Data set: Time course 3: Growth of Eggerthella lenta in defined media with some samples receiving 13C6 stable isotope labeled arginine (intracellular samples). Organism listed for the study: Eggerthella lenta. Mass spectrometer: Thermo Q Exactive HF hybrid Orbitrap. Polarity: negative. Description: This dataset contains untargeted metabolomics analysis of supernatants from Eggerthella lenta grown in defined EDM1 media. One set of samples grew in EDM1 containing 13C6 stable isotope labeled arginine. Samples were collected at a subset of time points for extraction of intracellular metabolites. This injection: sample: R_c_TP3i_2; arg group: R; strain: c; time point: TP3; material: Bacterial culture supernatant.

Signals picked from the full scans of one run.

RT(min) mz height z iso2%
2.09 101.925 1.6e4 - -
2.09 137.905 1.4e4 - -
2.09 290.901 1.3e4 - -
2.11 242.962 1.5e4 - -
2.13 324.846 4.5e4 - -
2.13 124.891 4.4e4 - -
2.13 102.934 2.1e4 - -
2.13 288.913 2.1e4 - -
2.13 216.819 1.9e4 - -
2.13 211.921 1.7e4 - -
2.13 169.888 1.4e4 - -
2.13 194.906 1.4e4 - -
2.14 186.898 1.2e5 - -
2.14 214.821 4.9e4 - -
2.14 188.895 3.6e4 - -
2.14 214.868 3.3e4 - -
2.14 372.840 2.9e4 - -
2.14 212.017 2.9e4 - -
2.14 190.879 2.7e4 - -
2.14 302.899 1.6e4 - -
2.14 187.889 1.5e4 - -
2.15 356.829 2.2e4 - -
2.15 498.784 1.9e4 - -
2.15 326.847 1.4e4 - -
2.15 122.025 1.2e4 - -
2.16 213.883 5.9e4 - -
2.16 263.920 2.2e4 - -
2.16 403.832 1.7e4 - -
2.16 214.081 1.4e4 - -
2.16 357.827 1.3e4 - -
2.16 297.869 1.3e4 - -
2.16 110.025 1.3e4 - -
2.16 194.856 1.2e4 - -
2.17 190.918 1.8e4 - -
2.17 337.862 1.5e4 - -
2.17 352.853 1.5e4 - -
2.17 155.897 1.4e4 - -
2.17 116.038 1.2e4 - -
2.17 313.120 1.1e4 - -
2.19 190.979 2.1e4 - -
2.20 91.000 1.9e4 - -
2.21 290.854 1.5e4 - -
2.21 147.030 1.5e4 - -
2.21 187.929 1.4e4 - -
2.21 95.025 1.2e4 - -
2.21 101.952 1.2e4 - -
2.21 100.040 1.2e4 - -
2.21 118.927 1.2e4 - -
2.22 188.949 3.2e4 - -
2.22 212.016 2.2e4 - -
2.22 255.990 2.1e4 - -
2.22 241.828 1.9e4 - -
2.22 231.865 1.8e4 - -
2.22 187.813 1.6e4 - -
2.22 171.947 1.6e4 - -
2.22 175.098 1.4e4 - -
2.22 165.001 1.3e4 - -
2.22 210.884 1.2e4 - -
2.23 112.965 2.4e4 - -
2.23 231.998 1.8e4 - -
2.23 146.907 1.8e4 - -
2.23 316.943 1.6e4 - -
2.23 150.916 1.4e4 - -
2.24 146.972 2.1e4 - -
2.24 277.877 1.3e4 - -
2.24 157.051 1.3e4 - -
2.26 349.868 7.0e4 - -
2.26 91.020 5.1e4 - -
2.26 229.874 2.7e4 - -
2.26 343.022 1.9e4 - -
2.26 207.051 1.5e4 - -
2.26 210.867 1.3e4 - -
2.26 321.872 1.3e4 - -
2.26 145.862 1.3e4 - -
2.26 172.041 1.2e4 - -
2.26 112.040 1.1e4 - -
2.27 212.133 2.4e4 - -
2.27 267.874 2.2e4 - -
2.27 231.995 2.1e4 - -
2.27 187.909 1.7e4 - -
2.27 102.934 1.4e4 - -
2.27 171.066 1.1e4 - -
2.30 190.918 1.4e4 - -
2.30 187.816 1.3e4 - -
2.31 90.989 4.0e4 - -
2.31 100.946 2.1e4 - -
2.31 391.871 1.1e4 - -
2.31 142.944 1.1e4 - -
2.32 138.860 2.6e4 - -
2.32 111.015 1.4e4 - -
2.33 98.949 5.4e4 - -
2.33 111.026 2.4e4 - -
2.33 351.868 1.8e4 - -
2.34 100.934 1.5e5 - -
2.34 203.093 2.0e4 - -
2.34 326.830 1.7e4 - -
2.34 326.903 1.5e4 - -
2.34 126.031 1.5e4 - -
2.36 169.018 1.1e5 - -
2.36 257.819 1.1e5 - -
2.36 112.017 3.9e4 - -
2.36 256.950 2.9e4 - -
2.36 258.951 2.0e4 - -
2.36 190.889 1.9e4 - -
2.36 174.016 1.4e4 - -
2.36 217.108 1.3e4 - -
2.36 486.767 1.2e4 - -
2.37 297.954 3.6e4 - -
2.37 208.919 1.8e4 - -
2.37 417.855 1.2e4 - -
2.37 150.002 1.1e4 - -
2.37 82.954 1.1e4 - -
2.38 298.943 1.8e4 - -
2.38 347.872 1.2e4 - -
2.39 100.934 1.6e5 - -
2.39 130.051 9.5e4 - -
2.39 225.898 4.4e4 - -
2.39 183.033 2.5e4 - -
2.39 185.948 2.1e4 - -
2.39 190.939 1.6e4 - -
2.39 157.931 1.5e4 - -
2.39 340.855 1.5e4 - -
2.39 188.888 1.3e4 - -
2.39 215.005 1.3e4 - -
2.41 386.842 6.0e4 - -
2.41 221.843 3.1e4 - -
2.41 112.964 3.0e4 - -
2.41 326.037 2.2e4 - -
2.41 263.890 2.1e4 - -
2.41 408.824 1.6e4 - -
2.41 186.114 1.5e4 - -
2.41 118.030 1.5e4 - -
2.41 484.791 1.4e4 - -
2.41 168.999 1.3e4 - -
2.41 327.860 1.3e4 - -
2.41 482.790 1.2e4 - -
2.41 294.831 1.1e4 - -
2.42 128.878 1.9e4 - -
2.42 212.130 1.8e4 - -
2.42 130.059 1.3e4 - -
2.42 186.864 1.1e4 - -
2.42 333.839 1.1e4 - -
2.44 124.955 2.5e4 - -
2.44 187.061 2.1e4 - -
2.44 330.808 1.3e4 - -
2.44 270.943 1.3e4 - -
2.45 126.936 2.5e4 - -
2.45 147.066 2.4e4 - -
2.45 128.933 1.6e4 - -
2.45 256.893 1.5e4 - -
2.45 192.911 1.4e4 - -
2.45 385.833 1.3e4 - -
2.45 177.903 1.2e4 - -
2.45 65.015 1.1e4 - -
2.47 255.822 1.2e5 - -
2.47 259.816 4.5e4 - -
2.47 91.006 3.4e4 - -
2.47 112.989 3.2e4 - -
2.47 91.000 1.7e4 - -
2.47 91.009 1.4e4 - -
2.48 199.887 4.4e4 - -
2.48 146.046 2.0e4 - -
2.48 146.941 2.0e4 - -
2.48 187.908 1.5e4 - -
2.49 364.873 1.4e4 - -
2.50 317.830 3.3e4 - -
2.50 261.893 2.3e4 - -
2.50 376.813 2.0e4 - -
2.50 187.815 1.5e4 - -
2.52 267.848 4.1e4 - -
2.52 325.862 2.9e4 - -
2.52 189.810 1.1e4 - -
2.53 335.891 3.8e4 - -
2.53 388.842 2.6e4 - -
2.53 190.859 2.4e4 - -
2.53 146.907 2.0e4 - -
2.53 100.953 1.8e4 - -
2.53 350.868 1.5e4 - -
2.53 354.032 1.3e4 - -
2.53 387.843 1.2e4 - -
2.53 342.836 1.1e4 - -
2.54 118.051 1.3e5 - -
2.54 135.011 7.5e4 - -
2.54 253.093 4.5e4 - -
2.54 221.903 2.5e4 - -
2.54 212.063 1.4e4 - -
2.54 212.087 1.3e4 - -
2.54 112.981 1.2e4 - -
2.54 186.906 1.2e4 - -
2.54 157.872 1.2e4 - -
2.54 256.822 1.2e4 - -
2.54 189.940 1.1e4 - -
2.54 231.918 1.1e4 - -
2.55 130.051 1.1e5 - -
2.55 91.020 4.8e4 - -
2.55 339.839 4.5e4 - -
2.55 103.040 4.5e4 - -
2.55 315.834 4.1e4 - -
2.55 113.008 3.2e4 - -
2.55 275.880 3.2e4 - -
